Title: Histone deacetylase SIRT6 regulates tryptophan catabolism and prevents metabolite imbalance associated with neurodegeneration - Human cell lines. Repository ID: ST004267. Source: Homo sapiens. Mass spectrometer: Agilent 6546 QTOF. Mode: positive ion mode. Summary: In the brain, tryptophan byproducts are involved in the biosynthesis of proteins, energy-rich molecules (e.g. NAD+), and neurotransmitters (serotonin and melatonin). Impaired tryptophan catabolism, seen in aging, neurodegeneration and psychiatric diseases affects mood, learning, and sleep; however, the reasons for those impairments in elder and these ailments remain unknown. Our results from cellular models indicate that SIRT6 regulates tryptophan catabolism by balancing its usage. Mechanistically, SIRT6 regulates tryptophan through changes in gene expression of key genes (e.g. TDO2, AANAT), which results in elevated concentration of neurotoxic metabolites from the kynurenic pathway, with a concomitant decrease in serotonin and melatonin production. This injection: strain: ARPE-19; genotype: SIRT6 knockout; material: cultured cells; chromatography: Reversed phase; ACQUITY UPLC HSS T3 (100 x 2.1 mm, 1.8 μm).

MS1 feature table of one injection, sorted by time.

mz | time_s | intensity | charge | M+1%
340.969 | 74 | 1.7e4 | - | -
66.019 | 75 | 1.5e5 | - | -
255.939 | 75 | 1.5e5 | 1 | 23
77.993 | 75 | 1.5e5 | 1 | 13
156.014 | 75 | 1.4e5 | 1 | 17
82.537 | 75 | 1.2e5 | - | -
263.933 | 75 | 1.0e5 | 1 | 18
110.509 | 75 | 9.7e4 | - | -
182.962 | 75 | 8.5e4 | - | -
169.046 | 75 | 8.4e4 | 1 | 20
131.022 | 75 | 7.7e4 | - | -
131.521 | 75 | 7.7e4 | - | -
337.969 | 75 | 7.7e4 | 2 | 21
241.999 | 75 | 7.3e4 | - | -
62.024 | 75 | 7.2e4 | - | -
309.974 | 75 | 7.0e4 | - | -
117.997 | 75 | 6.7e4 | - | -
304.959 | 75 | 6.3e4 | 1 | 20
51.985 | 75 | 6.1e4 | - | -
423.954 | 75 | 6.0e4 | - | -
296.965 | 75 | 5.4e4 | - | -
338.969 | 75 | 5.4e4 | 2 | 30
82.014 | 75 | 5.3e4 | - | -
267.928 | 75 | 5.0e4 | - | -
70.979 | 75 | 4.4e4 | - | -
339.967 | 75 | 4.3e4 | - | -
69.983 | 75 | 4.2e4 | - | -
425.952 | 75 | 4.2e4 | 1 | 42
382.927 | 75 | 3.8e4 | - | -
424.955 | 75 | 3.7e4 | - | -
280.992 | 75 | 3.5e4 | - | -
114.987 | 75 | 3.5e4 | - | -
170.041 | 75 | 3.4e4 | - | -
129.980 | 75 | 3.4e4 | - | -
93.011 | 75 | 3.3e4 | - | -
192.061 | 75 | 3.2e4 | 1 | 24
353.946 | 75 | 3.0e4 | - | -
83.036 | 75 | 2.9e4 | - | -
311.972 | 75 | 2.8e4 | - | -
410.921 | 75 | 2.7e4 | - | -
98.034 | 75 | 2.6e4 | - | -
183.963 | 75 | 2.6e4 | - | -
308.955 | 75 | 2.6e4 | - | -
184.960 | 75 | 2.5e4 | - | -
132.998 | 75 | 2.5e4 | - | -
171.005 | 75 | 2.4e4 | - | -
280.979 | 75 | 2.4e4 | - | -
95.545 | 75 | 2.4e4 | - | -
384.926 | 75 | 2.4e4 | - | -
269.948 | 75 | 2.3e4 | - | -
243.997 | 75 | 2.2e4 | - | -
91.014 | 75 | 2.1e4 | - | -
132.022 | 75 | 1.9e4 | - | -
111.508 | 75 | 1.9e4 | - | -
296.942 | 75 | 1.9e4 | - | -
115.983 | 75 | 1.8e4 | - | -
116.524 | 75 | 1.8e4 | - | -
496.908 | 75 | 1.8e4 | - | -
412.921 | 75 | 1.7e4 | - | -
254.986 | 75 | 1.7e4 | - | -
200.973 | 75 | 1.7e4 | - | -
84.959 | 77 | 1.4e5 | - | -
251.160 | 77 | 1.1e5 | 1 | 16
82.022 | 77 | 9.4e4 | - | -
102.034 | 77 | 6.4e4 | - | -
399.144 | 77 | 6.1e4 | - | -
86.096 | 77 | 6.0e4 | - | -
200.076 | 77 | 5.9e4 | - | -
102.055 | 77 | 5.7e4 | - | -
268.947 | 77 | 5.7e4 | - | -
50.988 | 77 | 5.6e4 | - | -
67.021 | 77 | 5.6e4 | - | -
298.096 | 77 | 4.9e4 | - | -
89.107 | 77 | 4.9e4 | - | -
94.591 | 77 | 4.3e4 | - | -
83.517 | 77 | 3.8e4 | - | -
198.940 | 77 | 3.8e4 | 1 | 17
82.039 | 77 | 3.6e4 | - | -
138.511 | 77 | 3.5e4 | - | -
96.011 | 77 | 3.2e4 | - | -
281.978 | 77 | 2.9e4 | 2 | 54
83.536 | 77 | 2.8e4 | - | -
188.175 | 77 | 2.8e4 | - | -
270.946 | 77 | 2.7e4 | - | -
138.107 | 77 | 2.3e4 | - | -
243.000 | 77 | 2.3e4 | - | -
68.016 | 77 | 2.2e4 | - | -
281.479 | 77 | 2.2e4 | - | -
383.929 | 77 | 2.2e4 | - | -
201.651 | 77 | 1.9e4 | 2 | 40
76.555 | 77 | 1.8e4 | - | -
109.578 | 78 | 1.3e5 | - | -
161.128 | 78 | 7.2e4 | - | -
117.594 | 78 | 6.1e4 | - | -
234.181 | 78 | 5.0e4 | 1 | 14
133.059 | 78 | 4.4e4 | - | -
218.150 | 78 | 4.4e4 | - | -
132.077 | 78 | 4.3e4 | - | -
149.597 | 78 | 3.7e4 | - | -
310.975 | 78 | 2.9e4 | - | -
407.102 | 78 | 2.0e4 | - | -
61.509 | 78 | 1.9e4 | - | -
102.571 | 78 | 1.9e4 | - | -
130.134 | 78 | 1.8e4 | - | -
246.181 | 78 | 1.7e4 | - | -
198.087 | 79 | 1.4e5 | - | -
145.558 | 79 | 1.3e5 | - | -
121.068 | 79 | 1.1e5 | - | -
51.057 | 79 | 6.9e4 | - | -
325.160 | 79 | 6.5e4 | - | -
133.097 | 79 | 6.1e4 | - | -
130.086 | 79 | 5.6e4 | - | -
241.129 | 79 | 4.5e4 | - | -
295.088 | 79 | 3.8e4 | - | -
216.226 | 80 | 4.5e4 | - | -
160.180 | 80 | 3.2e4 | - | -
159.149 | 80 | 1.9e4 | - | -
408.919 | 82 | 1.5e5 | 1 | 22
105.042 | 82 | 1.3e5 | - | -
476.906 | 82 | 1.0e5 | 1 | 19
544.893 | 82 | 9.0e4 | 1 | 24
140.068 | 82 | 8.9e4 | - | -
249.095 | 82 | 7.9e4 | - | -
612.880 | 82 | 7.8e4 | 1 | 22
386.924 | 82 | 7.7e4 | - | -
218.186 | 82 | 7.6e4 | 1 | 13
680.867 | 82 | 6.9e4 | - | -
169.094 | 82 | 5.6e4 | - | -
308.217 | 82 | 5.5e4 | - | -
748.855 | 82 | 5.2e4 | - | -
111.089 | 82 | 5.0e4 | - | -
288.920 | 82 | 4.8e4 | - | -
65.013 | 82 | 4.6e4 | - | -
220.934 | 82 | 4.0e4 | - | -
816.843 | 82 | 3.7e4 | - | -
884.830 | 82 | 3.1e4 | - | -
279.229 | 82 | 3.1e4 | - | -
610.884 | 82 | 2.8e4 | - | -
356.907 | 82 | 2.7e4 | - | -
424.894 | 82 | 2.2e4 | - | -
524.898 | 82 | 2.2e4 | - | -
307.260 | 82 | 1.8e4 | - | -
474.935 | 83 | 1.5e5 | - | -
496.917 | 83 | 1.3e5 | - | -
564.904 | 83 | 1.0e5 | - | -
632.890 | 83 | 8.6e4 | - | -
132.003 | 83 | 6.4e4 | - | -
384.966 | 83 | 6.3e4 | - | -
700.876 | 83 | 6.2e4 | - | -
600.282 | 83 | 5.7e4 | 1 | 24
634.875 | 83 | 4.8e4 | - | -
263.146 | 83 | 4.4e4 | - | -
702.862 | 83 | 4.4e4 | - | -
226.961 | 83 | 4.0e4 | - | -
768.863 | 83 | 4.0e4 | - | -
790.846 | 83 | 3.8e4 | - | -
156.042 | 83 | 3.7e4 | - | -
298.187 | 83 | 3.3e4 | - | -
858.833 | 83 | 3.2e4 | - | -
708.865 | 83 | 3.0e4 | - | -
770.850 | 83 | 2.9e4 | - | -
730.846 | 83 | 2.9e4 | - | -
798.834 | 83 | 2.3e4 | - | -
654.870 | 83 | 2.0e4 | - | -
124.037 | 83 | 2.0e4 | - | -
866.822 | 83 | 1.9e4 | - | -
168.147 | 83 | 1.8e4 | - | -
595.929 | 84 | 5.5e4 | - | -
663.914 | 84 | 5.1e4 | - | -
685.898 | 84 | 4.4e4 | - | -
572.903 | 84 | 3.9e4 | - | -
662.871 | 84 | 3.8e4 | - | -
594.884 | 84 | 3.4e4 | - | -
684.853 | 84 | 3.4e4 | - | -
753.885 | 84 | 3.1e4 | - | -
731.891 | 84 | 2.9e4 | - | -
641.921 | 84 | 2.8e4 | - | -
571.919 | 84 | 2.4e4 | - | -
752.841 | 84 | 2.4e4 | - | -
639.904 | 84 | 2.3e4 | - | -
820.828 | 84 | 1.9e4 | - | -
232.908 | 85 | 1.2e5 | - | -
242.925 | 85 | 1.2e5 | - | -
300.895 | 85 | 9.0e4 | - | -
197.101 | 85 | 7.6e4 | - | -
106.950 | 85 | 6.7e4 | - | -
271.077 | 85 | 6.6e4 | - | -
219.082 | 85 | 5.7e4 | - | -
339.065 | 85 | 4.7e4 | - | -
174.938 | 85 | 4.4e4 | - | -
191.076 | 87 | 6.3e4 | - | -
191.040 | 87 | 5.0e4 | - | -
184.073 | 87 | 4.8e4 | - | -
299.043 | 87 | 4.2e4 | - | -
222.029 | 87 | 4.1e4 | - | -
258.110 | 87 | 2.6e4 | - | -
145.037 | 87 | 2.1e4 | - | -
238.045 | 87 | 1.9e4 | - | -
113.021 | 87 | 1.8e4 | - | -
82.945 | 88 | 1.3e5 | - | -
206.894 | 88 | 1.3e5 | - | -
264.014 | 88 | 6.5e4 | - | -
266.849 | 88 | 5.5e4 | - | -
264.852 | 88 | 5.2e4 | - | -
222.867 | 88 | 2.1e4 | - | -
266.011 | 88 | 2.0e4 | - | -
146.165 | 94 | 3.7e4 | - | -
203.223 | 95 | 6.6e4 | - | -
215.223 | 95 | 6.5e4 | - | -
264.852 | 95 | 3.1e4 | - | -
324.808 | 95 | 2.7e4 | - | -
266.849 | 95 | 2.7e4 | - | -
382.766 | 95 | 1.9e4 | - | -
206.894 | 97 | 6.4e4 | - | -
184.094 | 97 | 6.1e4 | - | -
208.891 | 97 | 3.9e4 | - | -
148.935 | 97 | 2.4e4 | - | -
283.069 | 98 | 9.3e4 | 1 | 11
387.146 | 98 | 4.9e4 | - | -
221.186 | 98 | 4.9e4 | - | -
399.144 | 98 | 4.9e4 | - | -
385.131 | 98 | 4.1e4 | - | -
264.013 | 98 | 3.9e4 | - | -
158.165 | 98 | 3.0e4 | - | -
299.043 | 98 | 2.6e4 | - | -
398.986 | 98 | 2.5e4 | - | -
124.037 | 98 | 2.4e4 | - | -
377.005 | 98 | 2.3e4 | - | -
341.028 | 98 | 2.2e4 | - | -
456.945 | 98 | 1.9e4 | - | -
458.942 | 98 | 1.8e4 | - | -
254.823 | 99 | 1.1e5 | - | -
263.026 | 99 | 1.1e5 | 1 | 9
261.011 | 99 | 6.9e4 | - | -
372.737 | 99 | 6.2e4 | - | -
154.058 | 99 | 6.0e4 | - | -
145.047 | 99 | 6.0e4 | - | -
122.071 | 99 | 5.8e4 | - | -
432.693 | 99 | 5.0e4 | - | -
169.985 | 99 | 5.0e4 | - | -
318.969 | 99 | 4.9e4 | - | -
430.696 | 99 | 4.8e4 | - | -
374.734 | 99 | 4.7e4 | - | -
388.711 | 99 | 4.1e4 | - | -
383.115 | 99 | 3.9e4 | - | -
320.985 | 99 | 3.8e4 | - | -
275.951 | 99 | 3.6e4 | - | -
378.943 | 99 | 3.5e4 | - | -
370.740 | 99 | 3.3e4 | - | -
378.925 | 99 | 3.3e4 | 1 | 36
320.966 | 99 | 3.2e4 | - | -
376.928 | 99 | 3.2e4 | - | -
380.940 | 99 | 3.1e4 | - | -
332.750 | 99 | 3.1e4 | - | -
488.654 | 99 | 2.9e4 | - | -
490.651 | 99 | 2.8e4 | - | -
175.057 | 99 | 2.6e4 | - | -
328.755 | 99 | 2.5e4 | - | -
214.006 | 99 | 2.3e4 | - | -
277.948 | 99 | 2.3e4 | - | -
798.415 | 99 | 2.3e4 | - | -
322.982 | 99 | 2.3e4 | - | -
506.625 | 99 | 2.3e4 | - | -
428.698 | 99 | 2.3e4 | - | -
255.966 | 99 | 2.2e4 | - | -
494.842 | 99 | 2.2e4 | - | -
496.857 | 99 | 2.1e4 | - | -
191.040 | 99 | 2.1e4 | - | -
329.923 | 99 | 2.1e4 | - | -
504.628 | 99 | 2.0e4 | - | -
782.440 | 99 | 1.9e4 | - | -
450.664 | 99 | 1.9e4 | - | -
796.418 | 99 | 1.9e4 | - | -
263.008 | 99 | 1.9e4 | - | -
227.944 | 99 | 1.8e4 | - | -
492.648 | 99 | 1.8e4 | - | -
216.833 | 99 | 1.8e4 | - | -
170.032 | 99 | 1.8e4 | - | -
606.568 | 99 | 1.7e4 | - | -
82.945 | 100 | 1.5e5 | - | -
198.862 | 100 | 1.5e5 | - | -
196.865 | 100 | 1.4e5 | - | -
256.820 | 100 | 1.3e5 | - | -
98.919 | 100 | 1.0e5 | - | -
192.024 | 100 | 9.7e4 | - | -
314.779 | 100 | 8.8e4 | - | -
258.817 | 100 | 7.4e4 | - | -
154.026 | 100 | 7.4e4 | - | -
136.048 | 100 | 7.2e4 | - | -
115.036 | 100 | 6.8e4 | - | -
272.794 | 100 | 6.5e4 | - | -
316.776 | 100 | 6.1e4 | - | -
160.034 | 100 | 6.0e4 | - | -
312.782 | 100 | 5.7e4 | - | -
200.859 | 100 | 5.5e4 | - | -
112.896 | 100 | 5.2e4 | - | -
214.836 | 100 | 4.9e4 | - | -
212.839 | 100 | 4.8e4 | - | -
249.155 | 100 | 4.7e4 | - | -
270.797 | 100 | 4.5e4 | - | -
249.982 | 100 | 4.2e4 | - | -
330.753 | 100 | 4.2e4 | - | -
271.964 | 100 | 4.2e4 | - | -
154.880 | 100 | 3.7e4 | - | -
253.969 | 100 | 3.6e4 | - | -
448.667 | 100 | 3.6e4 | - | -
132.085 | 100 | 3.6e4 | - | -
390.708 | 100 | 3.4e4 | - | -
142.900 | 100 | 3.4e4 | - | -
274.791 | 100 | 3.4e4 | - | -
318.126 | 100 | 3.3e4 | - | -
446.670 | 100 | 3.2e4 | - | -
434.690 | 100 | 2.9e4 | - | -
613.158 | 100 | 2.6e4 | - | -
635.140 | 100 | 2.5e4 | - | -
260.196 | 100 | 2.4e4 | - | -
376.731 | 100 | 2.4e4 | - | -
114.893 | 100 | 2.3e4 | - | -
657.122 | 100 | 2.3e4 | - | -
548.610 | 100 | 2.2e4 | - | -
679.104 | 100 | 2.1e4 | - | -
231.134 | 100 | 2.1e4 | - | -
800.411 | 100 | 2.0e4 | - | -
318.773 | 100 | 2.0e4 | - | -
386.714 | 100 | 1.9e4 | - | -
307.084 | 100 | 1.9e4 | - | -
207.998 | 100 | 1.7e4 | - | -
170.042 | 102 | 1.2e5 | - | -
185.042 | 102 | 9.1e4 | 1 | 9
227.125 | 102 | 5.7e4 | - | -
227.223 | 102 | 5.0e4 | - | -
70.065 | 102 | 4.8e4 | - | -
360.083 | 102 | 4.6e4 | - | -
144.102 | 102 | 3.6e4 | - | -
229.129 | 102 | 3.4e4 | - | -
152.022 | 102 | 2.8e4 | - | -
156.877 | 102 | 2.6e4 | - | -
382.065 | 102 | 2.1e4 | - | -
245.135 | 102 | 2.1e4 | - | -
157.011 | 103 | 1.5e5 | - | -
200.974 | 103 | 1.3e5 | - | -
258.933 | 103 | 9.9e4 | - | -
338.101 | 103 | 6.9e4 | - | -
354.169 | 103 | 6.8e4 | 1 | 19
194.966 | 103 | 6.7e4 | - | -
236.951 | 103 | 5.5e4 | - | -
316.891 | 103 | 5.0e4 | - | -
318.888 | 103 | 3.9e4 | - | -
729.951 | 103 | 3.8e4 | - | -
216.948 | 103 | 3.4e4 | - | -
274.907 | 103 | 3.3e4 | - | -
170.117 | 103 | 3.2e4 | - | -
112.037 | 103 | 3.0e4 | - | -
323.138 | 103 | 2.7e4 | - | -
132.987 | 103 | 2.2e4 | - | -
335.094 | 103 | 1.9e4 | - | -
325.142 | 104 | 1.4e5 | 1 | 14
203.150 | 104 | 1.4e5 | - | -
653.888 | 104 | 8.5e4 | 1 | 18
210.079 | 104 | 7.8e4 | - | -
369.249 | 104 | 7.3e4 | - | -
232.061 | 104 | 7.1e4 | 1 | 15
150.112 | 104 | 6.8e4 | - | -
220.008 | 104 | 6.4e4 | - | -
248.035 | 104 | 5.2e4 | - | -
162.050 | 104 | 4.7e4 | - | -
341.148 | 104 | 4.5e4 | - | -
711.847 | 104 | 4.3e4 | - | -
611.904 | 104 | 4.0e4 | - | -
146.092 | 104 | 3.5e4 | - | -
192.032 | 104 | 3.1e4 | - | -
156.042 | 104 | 3.1e4 | - | -
713.844 | 104 | 2.8e4 | - | -
669.862 | 104 | 2.5e4 | - | -
222.005 | 104 | 2.1e4 | - | -
771.802 | 104 | 2.0e4 | - | -
769.805 | 104 | 2.0e4 | - | -
414.140 | 104 | 2.0e4 | - | -
370.175 | 104 | 1.9e4 | - | -
140.068 | 105 | 1.5e5 | 1 | 8
327.158 | 105 | 9.6e4 | - | -
248.951 | 105 | 4.3e4 | - | -
589.921 | 105 | 4.2e4 | - | -
211.068 | 105 | 4.1e4 | - | -
189.087 | 105 | 4.0e4 | - | -
356.184 | 105 | 3.9e4 | - | -
206.966 | 105 | 3.7e4 | - | -
270.933 | 105 | 2.9e4 | - | -
741.951 | 105 | 2.5e4 | - | -
212.974 | 105 | 2.4e4 | - | -
637.155 | 107 | 1.5e5 | - | -
659.137 | 107 | 1.3e5 | - | -
903.013 | 107 | 1.2e5 | 1 | 25
681.119 | 107 | 1.2e5 | - | -
368.028 | 107 | 1.2e5 | - | -
924.995 | 107 | 9.4e4 | - | -
390.010 | 107 | 8.1e4 | - | -
169.010 | 107 | 4.3e4 | - | -
133.060 | 107 | 4.0e4 | - | -
185.032 | 107 | 2.5e4 | - | -
